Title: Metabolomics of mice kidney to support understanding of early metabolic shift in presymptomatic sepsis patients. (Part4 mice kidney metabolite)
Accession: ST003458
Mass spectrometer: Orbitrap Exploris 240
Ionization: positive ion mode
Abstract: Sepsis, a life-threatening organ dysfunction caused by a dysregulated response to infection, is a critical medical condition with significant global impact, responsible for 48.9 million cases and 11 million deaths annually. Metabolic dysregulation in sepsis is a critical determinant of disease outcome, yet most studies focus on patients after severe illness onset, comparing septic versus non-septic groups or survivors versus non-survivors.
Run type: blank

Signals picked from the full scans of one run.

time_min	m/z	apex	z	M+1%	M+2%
5.52	305.080	7.9e4	-	-	-
5.52	122.009	7.3e4	-	-	-
5.52	551.146	6.3e4	-	-	-
5.52	172.097	4.7e4	-	-	-
5.52	146.974	4.3e4	-	-	-
5.53	195.112	2.9e5	-	-	-
5.53	511.209	1.0e5	-	-	-
5.53	537.130	9.2e4	-	-	-
5.53	114.066	8.8e4	-	-	-
5.53	406.012	5.4e4	-	-	-
5.53	405.005	5.1e4	-	-	-
5.53	391.013	3.6e4	-	-	-
5.55	296.043	8.9e4	-	-	-
5.55	391.997	8.8e4	-	-	-
5.55	441.974	5.1e4	-	-	-
5.56	265.080	1.1e5	-	-	-
5.56	127.050	5.8e4	-	-	-
5.56	149.081	4.4e4	-	-	-
5.56	98.060	3.0e4	-	-	-
5.56	276.108	2.4e4	-	-	-
5.56	96.159	2.3e4	-	-	-
5.57	208.133	3.0e5	-	-	-
5.57	209.102	2.5e5	-	-	-
5.57	163.096	8.0e4	-	-	-
5.57	231.084	7.4e4	-	-	-
5.57	191.091	4.8e4	-	-	-
5.57	203.223	4.0e4	-	-	-
5.57	71.086	2.8e4	-	-	-
5.57	103.039	2.4e4	-	-	-
5.58	247.115	7.5e4	-	-	-
5.58	236.128	4.2e4	-	-	-
5.58	226.134	3.0e4	-	-	-
5.60	83.049	2.4e4	-	-	-
5.61	222.149	2.4e5	1	12	-
5.61	241.154	5.3e4	-	-	-
5.63	264.159	1.3e5	-	-	-
5.63	177.956	2.3e4	-	-	-
5.63	265.253	2.3e4	-	-	-
5.64	149.961	8.8e4	-	-	-
5.64	484.828	5.2e4	-	-	-
5.64	128.143	4.6e4	-	-	-
5.64	238.144	4.0e4	-	-	-
5.64	139.965	2.2e4	-	-	-
5.65	100.112	9.8e4	-	-	-
5.65	136.112	7.4e4	-	-	-
5.65	330.170	2.7e4	-	-	-
5.65	164.948	2.3e4	-	-	-
5.66	263.889	1.4e5	-	-	-
5.66	302.196	1.2e5	-	-	-
5.66	115.095	2.3e4	-	-	-
5.66	136.986	2.2e4	-	-	-
5.67	217.105	2.4e5	-	-	-
5.67	177.112	2.2e5	-	-	-
5.67	100.076	1.7e5	-	-	-
5.67	212.149	5.6e4	-	-	-
5.67	431.819	3.8e4	-	-	-
5.67	135.102	2.7e4	-	-	-
5.67	146.938	2.3e4	-	-	-
5.70	263.197	2.8e4	-	-	-
5.71	318.191	9.3e4	-	-	-
5.72	233.102	3.0e4	-	-	-
5.72	273.094	2.3e4	-	-	-
5.72	152.100	2.3e4	-	-	-
5.74	233.149	1.2e5	-	-	-
5.74	318.792	4.0e4	-	-	-
5.74	140.071	2.8e4	-	-	-
5.75	300.202	3.5e5	-	-	-
5.75	283.175	1.8e5	-	-	-
5.75	250.144	9.1e4	-	-	-
5.75	179.091	5.1e4	-	-	-
5.76	73.028	4.3e4	-	-	-
5.76	96.982	2.6e4	-	-	-
5.77	664.786	1.4e5	2	76	-
5.77	114.066	1.1e5	-	-	-
5.78	167.091	1.7e5	-	-	-
5.78	220.133	5.6e4	-	-	-
5.78	464.723	4.6e4	-	-	-
5.78	336.803	2.4e4	-	-	-
5.78	100.932	2.3e4	-	-	-
5.78	256.263	2.3e4	-	-	-
5.80	269.160	4.4e5	1	12	-
5.80	137.970	5.2e4	-	-	-
5.80	181.987	4.4e4	-	-	-
5.80	173.165	3.3e4	-	-	-
5.81	286.186	4.7e4	-	-	-
5.81	291.142	3.8e4	-	-	-
5.81	162.112	2.3e4	-	-	-
5.82	265.889	3.4e4	-	-	-
5.82	202.107	3.4e4	-	-	-
5.82	220.118	2.4e4	-	-	-
5.82	158.081	2.3e4	-	-	-
5.83	149.972	4.2e4	-	-	-
5.83	81.954	2.2e4	-	-	-
5.84	206.139	1.6e5	-	-	-
5.84	165.112	7.6e4	-	-	-
5.84	431.778	3.5e4	-	-	-
5.84	122.974	3.5e4	-	-	-
5.84	210.113	3.0e4	-	-	-
5.84	228.121	2.9e4	-	-	-
5.84	167.972	2.3e4	-	-	-
